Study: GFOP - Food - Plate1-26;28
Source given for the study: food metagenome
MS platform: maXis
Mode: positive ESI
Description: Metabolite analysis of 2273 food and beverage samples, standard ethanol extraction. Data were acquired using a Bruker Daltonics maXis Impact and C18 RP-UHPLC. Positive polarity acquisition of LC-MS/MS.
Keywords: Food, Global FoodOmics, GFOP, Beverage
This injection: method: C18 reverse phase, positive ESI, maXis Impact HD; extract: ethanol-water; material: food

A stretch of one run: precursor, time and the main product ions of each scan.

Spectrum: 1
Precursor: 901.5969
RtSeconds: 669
mz: [901.598,899.623,899.116,879.097,823.548,765.495,707.457,650.417,649.411,601.519,599.498,591.369,533.326,475.295,417.249,200.122,157.122,99.081]
intensity: [100,2,2,2,3,2,5,2,2,2,2,2,3,3,4,2,2,3]

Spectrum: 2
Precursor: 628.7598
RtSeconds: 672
mz: [628.761,626.328,625.304,438.286]
intensity: [100,7,5,5]

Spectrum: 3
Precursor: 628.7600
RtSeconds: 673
mz: [628.761,625.308,621.417]
intensity: [100,9,6]

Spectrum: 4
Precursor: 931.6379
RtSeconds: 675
mz: [931.638,737.496,601.514,600.499,599.506,599.448,475.290,339.167,338.159,337.167,337.129,263.241,175.134,157.125,117.095]
intensity: [100,3,4,9,24,3,4,5,4,17,2,4,4,3,2]

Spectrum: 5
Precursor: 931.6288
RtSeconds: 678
mz: [931.630,929.655,928.142,881.578,765.499,707.452,621.405,601.516,600.508,599.502,591.376,475.284,417.243,339.162,338.169,337.167,239.060,175.129]
intensity: [100,2,2,3,4,3,3,6,8,20,3,3,3,6,4,14,2,2]

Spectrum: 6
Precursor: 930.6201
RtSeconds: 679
mz: [930.617,928.656,881.587,765.482,707.452,649.411,601.514,600.505,599.502,591.375,533.330,475.287,417.249,339.162,338.169,337.168,117.091,87.046]
intensity: [100,2,3,3,2,3,3,5,12,3,3,4,3,5,2,13,2,2]

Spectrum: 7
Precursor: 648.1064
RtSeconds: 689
mz: [648.105,632.420,505.333]
intensity: [100,6,4]

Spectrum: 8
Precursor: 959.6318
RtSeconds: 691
mz: [959.636,957.663,823.549,766.494,765.515,649.411,591.367,533.322,233.174,229.142,200.124,175.134]
intensity: [100,3,3,2,3,5,3,3,3,3,3,4]

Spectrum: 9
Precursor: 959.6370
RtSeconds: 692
mz: [959.637,957.656,957.162,939.623,765.497,707.457,649.419,475.282,200.121,157.110,87.045]
intensity: [100,2,2,2,3,3,3,3,3,3,2]

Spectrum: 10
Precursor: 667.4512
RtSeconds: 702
mz: [667.852,667.787,667.448,667.318,667.105,666.773]
intensity: [7,100,84,5,28,43]

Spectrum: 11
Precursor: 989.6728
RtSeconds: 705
mz: [989.673,986.680]
intensity: [100,5]

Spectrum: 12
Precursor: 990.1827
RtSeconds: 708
mz: [990.186,988.659]
intensity: [100,75]

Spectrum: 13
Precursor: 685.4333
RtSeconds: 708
mz: [685.437,683.437]
intensity: [100,2]

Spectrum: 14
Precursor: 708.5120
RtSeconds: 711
mz: [708.509,665.463,664.456,663.451,609.400,608.394,607.390,607.309,553.336,552.332,551.328,497.272,496.274,495.267,439.206]
intensity: [4,17,47,94,11,43,100,7,10,34,100,7,32,74,10]

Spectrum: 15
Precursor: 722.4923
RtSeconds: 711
mz: [687.455,686.437,685.436,665.466,664.455,663.456,609.403,608.391,607.388,607.278,553.339,552.331,551.328,496.272,495.266,439.206]
intensity: [3,22,100,3,16,31,3,15,36,2,3,15,40,14,30,6]

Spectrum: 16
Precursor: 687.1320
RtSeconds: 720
mz: [687.135,685.435]
intensity: [100,23]

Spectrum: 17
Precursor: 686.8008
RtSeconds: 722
mz: [686.797,467.305]
intensity: [100,4]

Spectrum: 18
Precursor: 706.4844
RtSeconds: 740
mz: [706.815,706.726,706.482,706.147,706.040,705.803,705.466]
intensity: [47,5,100,65,4,24,19]

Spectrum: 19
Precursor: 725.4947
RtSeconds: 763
mz: [725.496,686.440,685.420,149.001]
intensity: [100,5,10,9]

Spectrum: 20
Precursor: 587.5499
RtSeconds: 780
mz: [587.549]
intensity: [100]
